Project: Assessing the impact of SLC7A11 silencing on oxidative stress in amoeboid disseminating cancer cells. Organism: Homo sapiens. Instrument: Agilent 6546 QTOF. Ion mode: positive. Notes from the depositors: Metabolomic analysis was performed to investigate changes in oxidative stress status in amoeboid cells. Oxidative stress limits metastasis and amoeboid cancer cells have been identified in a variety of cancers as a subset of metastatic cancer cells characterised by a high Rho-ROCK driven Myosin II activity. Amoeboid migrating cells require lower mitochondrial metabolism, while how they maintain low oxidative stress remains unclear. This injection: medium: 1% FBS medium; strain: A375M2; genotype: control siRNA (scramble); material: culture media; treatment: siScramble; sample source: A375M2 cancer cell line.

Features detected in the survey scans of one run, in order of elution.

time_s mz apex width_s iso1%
889 539.398 5.9e3 8 -
891 279.152 5.2e3 8 -
892 274.270 2.9e4 6 21
892 453.204 1.3e4 7 -
892 313.353 1.2e4 10 -
892 539.387 6.4e3 26 -
893 377.345 1.9e4 7 32
894 338.337 3.6e4 7 27
894 213.143 2.6e4 7 -
894 240.229 6.6e3 5 -
894 320.326 5.5e3 9 -
895 301.281 7.2e3 5 -
896 340.277 1.1e4 5 -
897 318.296 1.8e4 5 -
897 353.223 6.2e3 5 -
897 230.244 5.8e3 5 -
898 539.145 1.3e4 6 37
900 431.191 5.5e3 4 -
902 362.321 5.7e3 8 -
903 335.101 9.3e3 12 -
906 249.218 2.6e4 13 21
906 240.228 1.5e4 6 -
906 236.897 1.2e4 160 -
906 548.332 5.2e3 11 -
907 505.328 2.3e4 14 32
907 365.273 2.0e4 6 29
907 399.193 1.8e4 19 24
907 343.291 1.2e4 6 -
907 506.330 7.1e3 13 -
909 353.225 1.3e4 8 -
911 214.915 3.4e4 180 -
912 523.173 1.8e4 7 36
912 583.247 9.6e3 6 -
915 451.223 5.4e3 8 -
916 353.384 8.2e3 9 -
919 250.174 1.4e4 11 -
921 397.178 1.4e4 14 26
921 466.236 1.2e4 6 27
921 773.269 7.5e3 5 -
922 555.383 5.4e3 20 -
923 648.219 2.4e4 6 43
923 441.203 1.1e4 6 -
923 471.214 7.6e3 25 -
925 261.221 2.1e4 5 22
927 458.342 6.3e3 5 -
927 332.326 5.8e3 11 -
928 1231.334 6.4e3 7 77
929 614.173 1.5e4 9 39
929 301.071 1.2e4 6 -
929 700.125 6.6e3 10 -
929 1253.312 6.5e3 8 82
930 638.150 1.9e4 10 54
930 320.200 9.8e3 7 -
931 435.149 2.5e4 10 27
932 426.158 8.6e3 6 -
934 263.234 5.2e3 43 -
937 214.250 2.8e4 7 19
938 664.193 2.4e4 6 35
938 554.363 8.0e3 6 -
938 1162.617 6.1e3 6 52
941 453.072 3.5e4 6 27
941 414.295 1.7e4 6 44
941 432.306 1.6e4 6 33
941 367.132 8.9e3 6 -
941 274.094 8.2e3 5 -
942 494.279 9.1e3 5 -
942 488.263 5.9e3 6 -
942 967.474 5.2e3 5 72
943 547.236 5.4e3 5 -
944 230.245 3.1e4 5 16
944 628.338 5.9e3 6 -
946 381.183 2.2e4 8 20
947 295.089 5.3e3 6 -
948 387.317 9.0e3 6 -
948 228.266 8.3e3 7 -
949 387.137 8.5e3 6 -
949 228.241 6.2e3 4 -
952 435.230 8.3e3 6 -
953 627.212 5.8e3 7 -
954 611.239 2.5e4 6 27
954 409.175 9.4e3 6 -
955 773.266 5.1e3 6 -
956 1067.789 6.0e3 23 -
957 467.154 3.3e4 5 24
959 272.255 2.0e4 7 20
959 294.237 1.0e4 8 25
959 102.090 9.3e3 7 -
960 389.180 5.7e3 6 -
961 563.370 1.3e4 15 35
961 402.316 9.0e3 5 -
961 342.370 5.5e3 4 -
963 296.180 7.9e3 7 -
963 472.297 7.0e3 6 -
963 363.294 6.4e3 7 -
964 273.107 3.2e4 7 19
964 341.385 1.3e4 25 36
965 648.220 2.9e4 9 37
966 247.128 3.3e4 7 17
968 326.374 2.0e4 10 24
969 277.249 2.6e4 21 22
971 789.241 5.6e3 6 -
973 538.247 9.3e3 7 42
975 455.220 1.3e4 9 30
975 247.128 5.1e3 9 -
976 271.185 1.3e4 8 21
977 773.266 3.2e4 6 41
977 486.161 8.4e3 6 35
977 342.369 6.3e3 6 -
980 353.225 1.1e4 10 32
980 409.175 6.7e3 5 -
980 302.302 5.5e3 6 -
981 340.353 9.2e3 6 28
981 1053.799 5.8e3 30 -
983 265.102 2.0e4 6 18
983 329.313 7.1e3 7 -
984 333.133 6.1e3 7 -
985 309.128 3.5e4 6 17
985 339.151 2.0e4 6 24
985 277.177 1.9e4 6 22
985 569.378 5.3e3 16 -
986 342.369 7.8e3 6 -
986 262.141 7.1e3 8 -
989 773.271 5.9e3 25 -
990 337.122 2.5e4 6 25
990 409.142 6.7e3 14 -
990 301.252 5.3e3 7 -
991 927.670 5.5e3 16 -
995 309.127 3.0e4 6 27
996 419.235 1.2e4 6 -
997 342.370 1.1e4 5 34
998 489.299 7.7e3 12 50
998 278.253 5.6e3 22 -
999 340.354 1.4e4 6 -
1000 785.270 5.3e3 11 49
1001 769.296 2.2e4 9 44
1002 447.122 8.7e3 6 23
1003 372.117 7.1e3 6 -
1004 299.180 8.9e3 7 -
1007 340.354 1.4e4 6 36
1007 546.347 7.8e3 34 -
1007 335.216 6.5e3 45 31
1008 619.194 9.2e3 7 29
1008 220.932 8.2e3 188 -
1008 569.377 5.6e3 19 -
1010 417.140 3.0e4 5 26
1010 419.156 1.9e4 4 24
1010 104.106 8.8e3 68 -
1010 445.180 5.4e3 12 -
1011 255.120 3.0e4 7 13
1011 555.382 1.1e4 53 -
1011 349.131 9.2e3 7 26
1011 349.139 6.8e3 6 -
1011 293.067 6.4e3 7 -
1011 423.133 6.1e3 8 -
1011 293.171 6.0e3 6 -
1011 311.194 5.6e3 7 -
1012 237.110 1.9e4 7 24
1012 209.115 1.8e4 7 20
1012 419.170 8.4e3 9 -
1013 917.596 7.4e3 9 73
1013 383.179 6.8e3 10 -
1014 403.195 1.7e4 8 26
1014 515.277 1.3e4 23 37
1014 342.370 1.3e4 6 30
1015 524.366 9.8e3 45 33
1015 297.287 5.6e3 7 -
1017 369.185 2.7e4 6 23
1017 621.414 5.2e3 16 35
1018 340.354 1.9e4 9 27
1018 374.323 1.9e4 6 22
1019 555.596 6.0e3 130 -
1020 277.175 8.3e3 7 -
1020 519.171 7.3e3 7 -
1020 587.298 5.7e3 18 -
1021 451.160 3.2e4 5 35
1021 365.310 2.7e4 5 21
1021 879.708 8.3e3 7 70
1021 879.716 7.3e3 7 80
1021 343.329 7.2e3 5 -
1021 122.070 6.2e3 98 -
1022 449.145 1.4e4 6 36
1022 393.305 1.3e4 7 30
1022 371.323 1.1e4 8 33
1022 537.204 6.6e3 6 35
1022 268.261 6.0e3 8 -
1023 456.194 5.7e3 13 -
1025 242.282 3.5e4 7 19
1027 513.261 6.7e3 11 33
1027 467.273 5.4e3 5 -
1028 258.277 2.0e4 7 18
1029 373.159 1.2e4 6 -
1030 1054.782 5.2e3 16 -
1031 319.055 1.7e4 9 16
1031 118.085 9.9e3 32 -
1033 540.403 6.0e3 11 -
1033 315.154 5.2e3 9 -
1034 507.195 1.3e4 8 14
1034 554.593 1.2e4 151 -
1035 256.297 8.7e3 6 -
1036 951.591 2.6e4 6 71
